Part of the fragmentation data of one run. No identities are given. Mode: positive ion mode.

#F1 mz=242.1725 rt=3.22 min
peak_list <- data.frame(mz_values = c(95.093, 105.026, 107.079, 130.081, 157.088, 172.139, 182.150, 183.158, 200.186, 207.097, 224.169, 225.112, 226.127, 242.172),
  intensity_values = c(3, 3, 3, 3, 3, 4, 18, 5, 3, 3, 5, 3, 3, 100))

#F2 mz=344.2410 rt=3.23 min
peak_list <- data.frame(mz_values = c(100.109, 105.034, 109.104, 136.086, 155.125, 163.075, 164.073, 172.132, 173.084, 173.112, 173.137, 210.142, 342.268, 344.241),
  intensity_values = c(4, 29, 4, 4, 4, 100, 15, 64, 4, 4, 6, 4, 5, 58))

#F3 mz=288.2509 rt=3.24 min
peak_list <- data.frame(mz_values = c(97.060, 105.036, 125.094, 131.094, 135.072, 135.125, 167.105, 217.184, 228.192, 240.149, 243.193, 261.099, 286.164, 288.254),
  intensity_values = c(11, 8, 11, 8, 12, 8, 11, 17, 14, 8, 15, 8, 15, 100))

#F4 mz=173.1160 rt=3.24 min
peak_list <- data.frame(mz_values = c(95.085, 105.036, 109.095, 134.970, 137.099, 155.088, 155.104, 155.128, 156.105, 160.986, 163.018, 173.113),
  intensity_values = c(10, 21, 25, 12, 8, 11, 12, 3, 7, 15, 15, 100))

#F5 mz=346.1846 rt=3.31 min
peak_list <- data.frame(mz_values = c(109.100, 155.105, 163.077, 172.118, 172.136, 173.117, 174.119, 233.063, 245.189, 328.217, 328.242, 329.189, 344.235, 346.184),
  intensity_values = c(19, 23, 4, 4, 5, 93, 17, 3, 3, 3, 5, 4, 10, 100))

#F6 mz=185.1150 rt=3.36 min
peak_list <- data.frame(mz_values = c(75.025, 107.083, 112.075, 125.059, 138.101, 139.114, 157.036, 158.155, 167.102, 168.101, 168.144, 169.086, 181.132, 185.112),
  intensity_values = c(10, 10, 8, 9, 12, 8, 9, 18, 11, 9, 12, 14, 11, 100))

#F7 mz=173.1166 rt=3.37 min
peak_list <- data.frame(mz_values = c(98.069, 101.020, 105.032, 109.100, 121.099, 151.962, 155.019, 155.096, 156.099, 173.115),
  intensity_values = c(9, 9, 16, 43, 18, 12, 9, 33, 15, 100))

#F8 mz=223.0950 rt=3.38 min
peak_list <- data.frame(mz_values = c(99.084, 109.050, 121.068, 121.103, 149.089, 153.069, 158.985, 162.090, 163.091, 179.811, 194.159, 207.102, 208.175, 210.149),
  intensity_values = c(93, 72, 88, 70, 66, 91, 70, 66, 72, 87, 73, 100, 79, 63))

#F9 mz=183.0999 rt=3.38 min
peak_list <- data.frame(mz_values = c(85.093, 93.058, 95.077, 95.086, 109.097, 119.078, 121.087, 123.071, 123.083, 138.091, 141.956, 159.971, 165.087, 183.098),
  intensity_values = c(22, 22, 24, 36, 35, 40, 28, 30, 39, 27, 33, 31, 90, 100))

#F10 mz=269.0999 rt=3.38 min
peak_list <- data.frame(mz_values = c(86.100, 106.058, 151.075, 208.040, 231.069, 236.130, 245.051, 246.879, 250.145, 251.124, 251.198, 267.122, 267.165, 269.102),
  intensity_values = c(14, 11, 10, 11, 10, 10, 10, 10, 11, 12, 11, 13, 18, 100))

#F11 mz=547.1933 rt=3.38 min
peak_list <- data.frame(mz_values = c(233.075, 234.081, 307.144, 335.141, 335.178, 337.103, 338.109, 339.097),
  intensity_values = c(14, 2, 2, 2, 3, 100, 21, 2))

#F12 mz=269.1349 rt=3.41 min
peak_list <- data.frame(mz_values = c(135.052, 155.039, 207.173, 209.064, 223.210, 225.107, 229.160, 233.157, 245.039, 249.163, 251.162, 267.113, 267.162, 267.204),
  intensity_values = c(35, 45, 38, 38, 38, 34, 39, 35, 35, 52, 42, 46, 82, 100))

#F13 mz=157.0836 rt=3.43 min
peak_list <- data.frame(mz_values = c(87.030, 101.022, 106.993, 110.100, 111.072, 117.009, 117.042, 117.093, 133.964, 138.093, 139.044, 139.081, 139.844, 157.084),
  intensity_values = c(13, 33, 13, 15, 15, 17, 14, 37, 11, 9, 6, 10, 4, 100))

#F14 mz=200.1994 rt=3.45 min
peak_list <- data.frame(mz_values = c(88.115, 95.090, 123.083, 141.096, 155.102, 155.194, 156.101, 156.983, 173.041, 178.992, 183.133, 191.054, 198.189, 200.199),
  intensity_values = c(10, 10, 12, 14, 11, 3, 5, 11, 13, 8, 15, 7, 8, 100))

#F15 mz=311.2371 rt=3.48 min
peak_list <- data.frame(mz_values = c(112.087, 125.057, 137.094, 182.048, 275.182, 291.160, 291.195, 292.193, 293.172, 293.212, 294.201, 309.181, 309.218, 311.239),
  intensity_values = c(16, 10, 13, 8, 10, 10, 10, 9, 9, 22, 10, 20, 13, 100))

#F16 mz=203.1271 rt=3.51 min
peak_list <- data.frame(mz_values = c(95.078, 97.063, 97.101, 107.090, 111.120, 139.115, 140.120, 154.075, 185.112, 186.166, 187.088, 187.139, 189.008, 203.125),
  intensity_values = c(11, 6, 6, 6, 7, 30, 5, 10, 12, 6, 6, 5, 5, 100))

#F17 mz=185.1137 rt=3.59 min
peak_list <- data.frame(mz_values = c(85.023, 95.082, 111.044, 121.094, 135.082, 142.160, 145.105, 160.970, 162.007, 163.118, 166.083, 167.111, 181.122, 185.114),
  intensity_values = c(19, 29, 19, 17, 15, 15, 30, 15, 23, 17, 17, 34, 16, 100))

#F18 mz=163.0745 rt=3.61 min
peak_list <- data.frame(mz_values = c(105.036, 107.069, 145.012, 163.073),
  intensity_values = c(18, 20, 8, 100))

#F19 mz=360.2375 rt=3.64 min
peak_list <- data.frame(mz_values = c(107.088, 132.100, 163.078, 172.134, 174.147, 187.128, 210.146, 236.152, 238.139, 250.144, 256.158, 341.244, 358.261, 360.237),
  intensity_values = c(11, 15, 44, 10, 34, 14, 11, 13, 21, 11, 15, 11, 13, 100))

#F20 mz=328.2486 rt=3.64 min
peak_list <- data.frame(mz_values = c(130.117, 135.112, 175.115, 176.118, 214.141, 221.116, 265.147, 291.163, 309.210, 310.207, 310.234, 311.208, 326.216, 328.244),
  intensity_values = c(23, 23, 19, 25, 19, 19, 17, 19, 18, 28, 24, 19, 21, 100))

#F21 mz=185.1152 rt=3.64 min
peak_list <- data.frame(mz_values = c(75.031, 89.007, 93.069, 101.005, 111.085, 121.064, 125.043, 141.092, 145.102, 157.091, 163.087, 163.104, 167.109, 168.113),
  intensity_values = c(48, 52, 46, 61, 21, 57, 41, 53, 31, 45, 38, 88, 100, 56))

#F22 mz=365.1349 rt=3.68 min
peak_list <- data.frame(mz_values = c(83.079, 154.101, 175.130, 183.101, 190.120, 225.113, 233.160, 275.205, 347.225, 348.174, 363.183, 363.225, 363.249, 365.134),
  intensity_values = c(1, 1, 2, 1, 1, 2, 2, 1, 2, 2, 2, 6, 3, 100))

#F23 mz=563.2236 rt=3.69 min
peak_list <- data.frame(mz_values = c(184.079, 200.139, 247.086, 249.106, 261.093, 337.015, 337.104, 338.062, 338.110, 338.258, 353.201, 365.117, 365.127, 561.291),
  intensity_values = c(3, 4, 3, 26, 4, 4, 100, 3, 17, 3, 3, 4, 4, 3))

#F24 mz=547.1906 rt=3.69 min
peak_list <- data.frame(mz_values = c(233.072, 239.176, 319.151, 335.183, 337.008, 337.103, 337.155, 338.106, 339.114, 350.163, 351.155, 544.309, 544.361, 545.275),
  intensity_values = c(14, 3, 3, 5, 4, 100, 3, 20, 5, 3, 3, 3, 3, 4))

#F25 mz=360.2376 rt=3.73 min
peak_list <- data.frame(mz_values = c(105.035, 155.105, 163.076, 172.127, 187.128, 190.107, 203.103, 210.123, 244.154, 307.175, 325.180, 343.197, 358.264, 360.237),
  intensity_values = c(25, 42, 100, 44, 25, 28, 24, 26, 29, 28, 30, 29, 58, 75))

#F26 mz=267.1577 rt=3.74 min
peak_list <- data.frame(mz_values = c(86.094, 117.069, 167.083, 170.082, 178.106, 203.146, 213.031, 222.174, 237.130, 249.119, 249.147, 250.093, 256.070, 265.136),
  intensity_values = c(55, 73, 62, 79, 72, 76, 62, 55, 60, 55, 100, 56, 58, 55))

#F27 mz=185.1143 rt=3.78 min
peak_list <- data.frame(mz_values = c(81.075, 95.085, 138.096, 145.109, 148.080, 149.098, 160.970, 163.117, 167.102, 169.096, 185.113),
  intensity_values = c(13, 8, 18, 15, 14, 7, 20, 30, 46, 14, 100))

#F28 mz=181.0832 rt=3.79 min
peak_list <- data.frame(mz_values = c(99.042, 119.082, 135.075, 147.121, 152.119, 162.096, 162.132, 163.081, 163.130, 175.046, 177.979, 181.083),
  intensity_values = c(8, 6, 10, 8, 10, 5, 7, 9, 6, 7, 3, 100))

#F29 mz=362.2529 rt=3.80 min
peak_list <- data.frame(mz_values = c(83.088, 101.097, 109.099, 142.123, 163.073, 172.133, 173.114, 189.113, 196.133, 208.134, 214.133, 244.151, 360.230, 362.253),
  intensity_values = c(18, 13, 10, 15, 19, 15, 29, 26, 26, 14, 9, 18, 16, 100))

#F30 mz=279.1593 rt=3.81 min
peak_list <- data.frame(mz_values = c(132.079, 167.110, 175.113, 185.125, 188.027, 204.095, 208.070, 235.219, 236.060, 260.194, 263.157, 263.186, 277.118, 277.174),
  intensity_values = c(64, 76, 65, 75, 71, 76, 77, 77, 64, 63, 100, 73, 68, 59))

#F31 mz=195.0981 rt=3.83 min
peak_list <- data.frame(mz_values = c(93.057, 109.088, 113.043, 126.088, 139.114, 151.072, 167.110, 171.069, 171.092, 173.039, 177.076, 179.067, 179.110, 195.099),
  intensity_values = c(18, 7, 9, 17, 14, 11, 12, 8, 11, 11, 7, 9, 11, 100))

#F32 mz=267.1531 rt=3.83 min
peak_list <- data.frame(mz_values = c(136.073, 139.041, 149.092, 166.098, 175.151, 178.130, 181.100, 211.106, 232.103, 245.064, 248.169, 249.071, 249.138, 251.205),
  intensity_values = c(51, 62, 50, 56, 60, 75, 65, 72, 55, 54, 64, 87, 100, 60))

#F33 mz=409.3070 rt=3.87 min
peak_list <- data.frame(mz_values = c(96.045, 112.080, 207.118, 209.108, 218.117, 237.081, 239.128, 269.128, 351.152, 380.274, 393.269, 407.165, 407.208, 409.305),
  intensity_values = c(6, 6, 7, 15, 7, 7, 9, 7, 8, 7, 8, 12, 27, 100))

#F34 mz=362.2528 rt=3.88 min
peak_list <- data.frame(mz_values = c(101.097, 105.036, 125.098, 126.070, 160.077, 161.010, 161.064, 163.075, 164.075, 165.073, 224.132, 360.161, 360.204, 360.258),
  intensity_values = c(27, 34, 52, 27, 26, 29, 28, 100, 43, 29, 44, 26, 39, 33))

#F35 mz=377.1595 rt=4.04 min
peak_list <- data.frame(mz_values = c(105.035, 141.094, 160.991, 163.068, 197.125, 209.066, 215.020, 258.099, 259.114, 295.087, 313.066, 313.098, 375.178, 375.286),
  intensity_values = c(23, 12, 27, 10, 11, 12, 10, 100, 11, 20, 10, 18, 16, 14))

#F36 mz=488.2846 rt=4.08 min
peak_list <- data.frame(mz_values = c(166.121, 172.131, 184.140, 249.107, 249.150, 251.129, 261.110, 280.158, 298.148, 316.175, 485.238, 486.230, 486.310, 488.281),
  intensity_values = c(5, 32, 7, 5, 7, 5, 31, 6, 10, 25, 6, 9, 5, 100))

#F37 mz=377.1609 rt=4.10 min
peak_list <- data.frame(mz_values = c(160.990, 173.049, 178.998, 191.064, 197.016, 197.082, 209.061, 215.023, 216.029, 258.101, 259.111, 277.080, 295.084, 313.097),
  intensity_values = c(14, 4, 4, 3, 12, 8, 4, 10, 4, 100, 7, 4, 18, 11))

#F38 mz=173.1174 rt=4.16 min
peak_list <- data.frame(mz_values = c(95.084, 109.076, 109.095, 111.089, 119.090, 134.107, 155.078, 155.101, 156.117, 173.121),
  intensity_values = c(13, 8, 30, 10, 7, 10, 7, 14, 9, 100))

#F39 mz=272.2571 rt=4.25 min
peak_list <- data.frame(mz_values = c(97.066, 113.064, 161.092, 174.111, 181.146, 183.142, 185.069, 185.114, 188.113, 189.104, 223.177, 226.134, 253.160, 254.136),
  intensity_values = c(73, 90, 87, 84, 86, 78, 100, 83, 79, 90, 73, 79, 100, 75))

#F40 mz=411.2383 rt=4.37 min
peak_list <- data.frame(mz_values = c(173.103, 224.158, 225.166, 226.178, 251.165, 253.178, 261.116, 266.173, 279.164, 284.192, 391.271, 409.181, 409.214, 409.263),
  intensity_values = c(26, 21, 22, 100, 21, 21, 22, 22, 28, 21, 26, 22, 27, 58))

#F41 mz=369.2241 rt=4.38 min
peak_list <- data.frame(mz_values = c(121.099, 155.108, 195.100, 209.112, 277.216, 281.134, 282.145, 323.174, 335.218, 351.213, 351.251, 367.132, 367.204, 369.224),
  intensity_values = c(2, 2, 4, 6, 2, 24, 4, 2, 2, 3, 6, 4, 25, 100))

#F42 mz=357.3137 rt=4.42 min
peak_list <- data.frame(mz_values = c(125.096, 186.194, 189.114, 237.195, 310.240, 311.225, 319.196, 320.220, 328.251, 337.191, 338.190, 338.234, 355.209, 355.281),
  intensity_values = c(41, 23, 79, 35, 26, 32, 19, 23, 100, 25, 25, 60, 21, 79))

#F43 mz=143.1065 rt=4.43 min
peak_list <- data.frame(mz_values = c(97.106, 98.061, 109.067, 125.053, 125.097, 143.109),
  intensity_values = c(9, 4, 6, 4, 19, 100))

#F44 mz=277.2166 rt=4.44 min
peak_list <- data.frame(mz_values = c(91.048, 108.089, 123.117, 145.082, 149.137, 154.159, 157.015, 161.137, 163.082, 163.142, 185.118, 259.205, 275.125, 277.221),
  intensity_values = c(15, 21, 15, 17, 12, 16, 14, 21, 16, 14, 14, 22, 13, 100))

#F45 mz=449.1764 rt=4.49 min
peak_list <- data.frame(mz_values = c(164.103, 165.104, 227.128, 233.081, 241.134, 245.135, 259.158, 333.095, 429.227, 429.252, 446.240, 447.231, 447.274, 449.176),
  intensity_values = c(8, 4, 6, 7, 7, 10, 5, 5, 5, 5, 4, 8, 5, 100))

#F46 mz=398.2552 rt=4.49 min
peak_list <- data.frame(mz_values = c(121.080, 166.119, 194.117, 195.112, 202.128, 223.141, 344.221, 362.222, 363.208, 378.220, 380.202, 380.250, 396.280, 398.254),
  intensity_values = c(12, 12, 41, 17, 12, 15, 16, 14, 14, 13, 14, 27, 15, 100))

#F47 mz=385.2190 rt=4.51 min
peak_list <- data.frame(mz_values = c(139.118, 198.152, 213.118, 227.141, 251.113, 258.201, 283.109, 293.149, 349.200, 365.203, 367.244, 383.093, 383.204, 385.223),
  intensity_values = c(19, 41, 19, 21, 21, 19, 20, 19, 21, 27, 39, 21, 100, 97))

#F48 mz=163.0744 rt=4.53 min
peak_list <- data.frame(mz_values = c(92.061, 105.011, 105.037, 107.058, 107.087, 120.060, 120.091, 135.114, 163.073),
  intensity_values = c(10, 9, 14, 3, 2, 7, 6, 8, 100))

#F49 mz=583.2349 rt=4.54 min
peak_list <- data.frame(mz_values = c(201.130, 262.149, 273.215, 337.106, 366.135, 463.181, 464.174, 523.151, 523.211, 523.373, 580.308, 580.342, 581.286, 581.355),
  intensity_values = c(49, 37, 40, 80, 42, 100, 34, 67, 88, 35, 50, 40, 68, 80))

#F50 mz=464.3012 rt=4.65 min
peak_list <- data.frame(mz_values = c(168.064, 169.041, 169.074, 170.080, 171.086, 277.215, 278.210, 290.207, 291.194, 292.185, 295.228, 364.193, 446.295, 462.318),
  intensity_values = c(29, 5, 35, 100, 9, 18, 4, 28, 5, 7, 5, 8, 5, 21))

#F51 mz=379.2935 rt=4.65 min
peak_list <- data.frame(mz_values = c(137.094, 185.123, 192.173, 209.195, 213.131, 263.213, 264.192, 281.197, 341.211, 343.216, 361.284, 377.186, 377.232, 379.296),
  intensity_values = c(5, 5, 5, 12, 5, 8, 13, 6, 5, 5, 11, 9, 6, 100))

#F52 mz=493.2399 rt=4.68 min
peak_list <- data.frame(mz_values = c(95.052, 167.065, 249.030, 249.105, 281.170, 283.154, 300.291, 305.129, 323.163, 476.264, 490.331, 491.283, 491.339, 493.239),
  intensity_values = c(6, 7, 6, 8, 6, 6, 13, 9, 17, 7, 16, 22, 11, 100))

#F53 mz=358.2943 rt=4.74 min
peak_list <- data.frame(mz_values = c(76.046, 97.065, 112.034, 151.073, 163.075, 164.147, 171.099, 183.134, 189.110, 240.152, 293.183, 341.182, 356.271, 358.294),
  intensity_values = c(8, 6, 7, 8, 16, 6, 8, 7, 24, 7, 6, 7, 12, 100))

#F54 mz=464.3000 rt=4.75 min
peak_list <- data.frame(mz_values = c(168.061, 169.074, 170.083, 171.089, 233.077, 247.130, 277.216, 292.184, 300.294, 347.104, 364.208, 432.264, 433.273, 464.303),
  intensity_values = c(15, 19, 100, 12, 9, 12, 16, 11, 10, 12, 13, 29, 10, 26))

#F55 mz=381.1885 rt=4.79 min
peak_list <- data.frame(mz_values = c(101.065, 130.054, 148.041, 148.061, 195.101, 211.082, 221.096, 245.152, 335.204, 363.221, 363.252, 379.133, 379.202, 381.188),
  intensity_values = c(11, 15, 21, 38, 19, 13, 11, 14, 14, 13, 10, 16, 100, 100))

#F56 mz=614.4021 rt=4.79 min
peak_list <- data.frame(mz_values = c(195.101, 231.182, 269.134, 300.289, 301.296, 305.178, 365.129, 366.139, 367.174, 367.205, 379.183, 611.281, 611.352, 612.364),
  intensity_values = c(7, 6, 4, 100, 25, 8, 32, 15, 6, 7, 5, 6, 9, 6))

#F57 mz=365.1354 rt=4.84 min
peak_list <- data.frame(mz_values = c(91.036, 219.095, 223.097, 237.107, 247.108, 249.098, 262.144, 277.212, 292.079, 347.105, 347.241, 363.186, 363.217, 365.135),
  intensity_values = c(2, 2, 2, 2, 3, 3, 2, 2, 2, 2, 2, 2, 2, 100))

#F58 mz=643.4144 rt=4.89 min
peak_list <- data.frame(mz_values = c(279.205, 297.245, 300.290, 311.200, 333.203, 334.208, 335.195, 335.216, 336.225, 337.107, 337.197, 337.236, 640.321, 641.420),
  intensity_values = c(6, 12, 22, 5, 100, 14, 8, 6, 7, 23, 6, 8, 5, 9))

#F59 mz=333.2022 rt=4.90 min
peak_list <- data.frame(mz_values = c(149.058, 159.095, 173.118, 267.227, 279.181, 279.231, 280.243, 295.218, 297.236, 315.180, 315.220, 331.187, 331.229, 333.202),
  intensity_values = c(14, 3, 3, 2, 3, 10, 2, 3, 2, 3, 2, 2, 2, 100))

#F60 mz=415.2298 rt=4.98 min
peak_list <- data.frame(mz_values = c(95.084, 125.098, 137.054, 137.094, 179.104, 189.092, 209.120, 227.128, 230.160, 243.122, 279.161, 395.267, 413.210, 413.372),
  intensity_values = c(46, 58, 42, 39, 49, 70, 48, 100, 38, 38, 66, 37, 50, 49))

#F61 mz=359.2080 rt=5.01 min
peak_list <- data.frame(mz_values = c(97.099, 105.040, 109.058, 147.048, 149.057, 155.102, 163.078, 189.113, 237.106, 261.084, 341.200, 343.210, 357.194, 357.284),
  intensity_values = c(10, 12, 10, 16, 22, 11, 100, 13, 10, 11, 30, 10, 14, 12))

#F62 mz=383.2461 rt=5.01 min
peak_list <- data.frame(mz_values = c(104.074, 149.058, 171.090, 221.117, 224.129, 259.088, 266.171, 271.158, 365.227, 381.118, 381.146, 381.193, 381.230, 381.258),
  intensity_values = c(26, 24, 18, 21, 19, 19, 19, 25, 26, 20, 27, 100, 27, 20))

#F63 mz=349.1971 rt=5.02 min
peak_list <- data.frame(mz_values = c(105.038, 151.049, 189.090, 203.104, 204.106, 233.114, 275.123, 276.126, 331.179, 332.129, 332.196, 347.138, 347.179, 349.197),
  intensity_values = c(4, 3, 4, 16, 7, 12, 52, 8, 8, 3, 11, 3, 5, 100))

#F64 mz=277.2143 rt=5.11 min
peak_list <- data.frame(mz_values = c(81.068, 93.071, 107.083, 109.063, 133.099, 135.116, 145.099, 161.134, 171.112, 175.150, 179.133, 241.190, 259.202, 277.212),
  intensity_values = c(5, 9, 7, 5, 7, 15, 6, 9, 11, 8, 7, 6, 13, 100))

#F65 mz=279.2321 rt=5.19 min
peak_list <- data.frame(mz_values = c(91.048, 99.080, 108.094, 109.099, 113.097, 117.070, 131.087, 179.146, 181.126, 187.110, 209.145, 261.217, 277.199, 277.223),
  intensity_values = c(52, 51, 69, 41, 52, 42, 40, 42, 54, 63, 38, 52, 80, 100))

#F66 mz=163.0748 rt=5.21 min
peak_list <- data.frame(mz_values = c(105.035, 106.039, 107.071, 145.106, 163.073),
  intensity_values = c(12, 7, 6, 4, 100))

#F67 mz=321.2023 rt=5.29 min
peak_list <- data.frame(mz_values = c(95.054, 95.083, 109.099, 112.085, 151.050, 163.136, 192.172, 209.069, 229.122, 259.076, 283.212, 285.193, 304.219, 321.202),
  intensity_values = c(14, 17, 18, 22, 9, 10, 11, 10, 13, 12, 11, 13, 11, 100))

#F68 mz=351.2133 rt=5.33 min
peak_list <- data.frame(mz_values = c(95.051, 99.078, 107.053, 167.101, 183.101, 207.097, 208.103, 221.078, 221.112, 235.132, 335.205, 349.144, 349.203, 351.209),
  intensity_values = c(5, 5, 4, 12, 5, 100, 6, 5, 22, 4, 6, 4, 15, 57))

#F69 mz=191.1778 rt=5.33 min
peak_list <- data.frame(mz_values = c(93.069, 107.061, 107.080, 109.108, 121.105, 122.107, 176.970),
  intensity_values = c(94, 72, 46, 100, 87, 65, 56))

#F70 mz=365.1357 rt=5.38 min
peak_list <- data.frame(mz_values = c(93.074, 100.114, 133.061, 149.061, 163.119, 165.096, 173.052, 177.120, 193.126, 217.150, 327.234, 345.196, 347.221, 349.273),
  intensity_values = c(44, 48, 51, 42, 43, 100, 48, 51, 41, 49, 73, 45, 70, 98))

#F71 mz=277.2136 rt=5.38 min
peak_list <- data.frame(mz_values = c(91.056, 95.082, 96.087, 97.098, 109.101, 121.105, 157.101, 160.117, 161.125, 249.236, 259.206, 261.214, 275.205, 277.212),
  intensity_values = c(11, 7, 8, 6, 8, 9, 10, 7, 11, 8, 14, 9, 9, 100))

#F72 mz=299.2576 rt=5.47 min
peak_list <- data.frame(mz_values = c(102.052, 103.080, 125.100, 130.051, 165.125, 171.103, 245.223, 252.260, 263.208, 270.158, 279.216, 281.220, 281.253, 297.225),
  intensity_values = c(67, 38, 44, 42, 44, 42, 50, 50, 41, 48, 100, 42, 74, 62))

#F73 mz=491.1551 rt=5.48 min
peak_list <- data.frame(mz_values = c(105.032, 109.095, 149.058, 175.120, 193.136, 197.016, 211.145, 285.072, 334.098, 371.081, 475.106, 476.105, 488.274, 489.265),
  intensity_values = c(100, 22, 31, 21, 38, 17, 39, 19, 70, 21, 64, 20, 32, 28))

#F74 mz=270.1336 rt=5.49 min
peak_list <- data.frame(mz_values = c(84.043, 95.084, 97.104, 102.054, 111.078, 130.023, 130.047, 137.120, 155.103, 160.992, 235.205, 242.142, 254.220, 270.135),
  intensity_values = c(45, 17, 22, 73, 18, 12, 32, 12, 16, 14, 30, 100, 25, 40))

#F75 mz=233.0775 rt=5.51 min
peak_list <- data.frame(mz_values = c(93.069, 107.084, 109.052, 137.093, 161.138, 178.167, 189.164, 205.037, 217.194, 229.086, 233.076),
  intensity_values = c(4, 3, 3, 2, 2, 3, 2, 2, 15, 2, 100))

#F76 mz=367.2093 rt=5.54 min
peak_list <- data.frame(mz_values = c(96.010, 179.102, 193.086, 195.100, 207.098, 208.100, 221.106, 251.205, 255.119, 325.150, 365.135, 365.190, 365.236, 367.214),
  intensity_values = c(4, 5, 4, 19, 38, 5, 16, 4, 4, 4, 100, 12, 9, 20))

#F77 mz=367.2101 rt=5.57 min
peak_list <- data.frame(mz_values = c(95.013, 100.075, 149.060, 157.087, 195.079, 195.102, 205.195, 206.111, 208.120, 269.177, 341.252, 365.135, 365.228, 367.207),
  intensity_values = c(3, 4, 3, 6, 3, 7, 3, 3, 3, 3, 3, 100, 13, 22))

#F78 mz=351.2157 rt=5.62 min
peak_list <- data.frame(mz_values = c(122.986, 143.100, 145.099, 157.101, 179.145, 181.080, 207.099, 221.116, 233.072, 252.158, 253.178, 334.246, 349.202, 351.212),
  intensity_values = c(15, 15, 17, 20, 15, 19, 31, 23, 63, 15, 18, 16, 62, 100))

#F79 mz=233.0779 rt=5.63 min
peak_list <- data.frame(mz_values = c(101.024, 102.027, 121.071, 153.092, 157.083, 158.086, 163.144, 165.119, 173.035, 175.083, 177.099, 217.196, 222.043, 233.075),
  intensity_values = c(19, 8, 3, 2, 3, 5, 2, 2, 2, 2, 2, 5, 2, 100))

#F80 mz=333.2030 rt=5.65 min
peak_list <- data.frame(mz_values = c(95.085, 105.037, 149.060, 150.028, 150.064, 263.235, 277.230, 279.203, 279.223, 297.232, 315.122, 317.202, 331.195, 333.202),
  intensity_values = c(2, 2, 32, 1, 4, 1, 1, 1, 1, 2, 1, 1, 1, 100))

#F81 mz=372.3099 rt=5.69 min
peak_list <- data.frame(mz_values = c(125.096, 155.107, 171.097, 180.153, 195.095, 211.207, 229.142, 254.224, 273.218, 279.236, 333.199, 353.244, 370.279, 372.309),
  intensity_values = c(14, 9, 12, 11, 8, 19, 8, 8, 9, 10, 12, 18, 36, 100))

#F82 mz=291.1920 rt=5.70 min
peak_list <- data.frame(mz_values = c(95.049, 95.088, 107.076, 147.077, 177.133, 177.157, 188.123, 235.172, 273.179, 275.160, 275.191, 289.132, 289.181, 291.192),
  intensity_values = c(1, 1, 1, 2, 1, 1, 1, 1, 1, 1, 2, 1, 1, 100))

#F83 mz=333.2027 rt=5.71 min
peak_list <- data.frame(mz_values = c(105.031, 149.061, 150.020, 150.042, 150.066, 151.092, 173.127, 183.137, 195.091, 315.128, 315.199, 331.153, 331.217, 333.202),
  intensity_values = c(4, 78, 4, 4, 8, 4, 4, 3, 3, 5, 4, 5, 3, 100))

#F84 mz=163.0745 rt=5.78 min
peak_list <- data.frame(mz_values = c(93.016, 105.009, 105.032, 163.072),
  intensity_values = c(12, 19, 24, 100))

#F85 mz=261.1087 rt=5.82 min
peak_list <- data.frame(mz_values = c(95.090, 135.116, 144.119, 161.135, 163.146, 183.144, 183.172, 187.122, 189.162, 228.129, 243.176, 243.199, 259.213, 261.107),
  intensity_values = c(2, 2, 2, 1, 3, 3, 12, 2, 1, 2, 4, 7, 2, 100))

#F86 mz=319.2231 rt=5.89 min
peak_list <- data.frame(mz_values = c(301.119, 301.151, 301.210, 302.215, 303.210, 317.204, 319.223),
  intensity_values = c(1, 1, 11, 4, 1, 1, 100))

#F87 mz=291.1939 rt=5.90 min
peak_list <- data.frame(mz_values = c(95.051, 123.060, 145.105, 177.125, 179.117, 181.154, 271.207, 272.196, 273.178, 275.185, 277.128, 283.807, 289.211, 291.191),
  intensity_values = c(6, 7, 6, 9, 6, 7, 8, 9, 7, 12, 6, 6, 7, 100))

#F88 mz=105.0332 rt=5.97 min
peak_list <- data.frame(mz_values = c(105.034, 105.063),
  intensity_values = c(100, 13))

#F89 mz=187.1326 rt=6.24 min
peak_list <- data.frame(mz_values = c(91.053, 93.052, 123.122, 133.099, 151.103, 169.122, 187.130),
  intensity_values = c(9, 9, 14, 20, 8, 36, 100))

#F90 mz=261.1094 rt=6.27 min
peak_list <- data.frame(mz_values = c(85.072, 111.115, 123.089, 141.892, 163.143, 164.156, 179.181, 193.123, 201.175, 217.066, 233.150, 241.217, 245.228, 261.108),
  intensity_values = c(4, 3, 3, 5, 3, 3, 3, 3, 4, 5, 3, 4, 7, 100))

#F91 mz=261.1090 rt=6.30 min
peak_list <- data.frame(mz_values = c(97.069, 99.088, 121.106, 123.114, 133.098, 135.103, 179.174, 189.117, 222.158, 243.202, 245.173, 245.193, 245.234, 261.108),
  intensity_values = c(2, 2, 4, 2, 3, 2, 2, 3, 2, 3, 2, 1, 3, 100))

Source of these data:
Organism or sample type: Homo sapiens
MS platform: maXis
Treatment: decomposition of donor body outdoors
Extract: 80% methanol
Material: skin swab
Clinical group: deceased
Method: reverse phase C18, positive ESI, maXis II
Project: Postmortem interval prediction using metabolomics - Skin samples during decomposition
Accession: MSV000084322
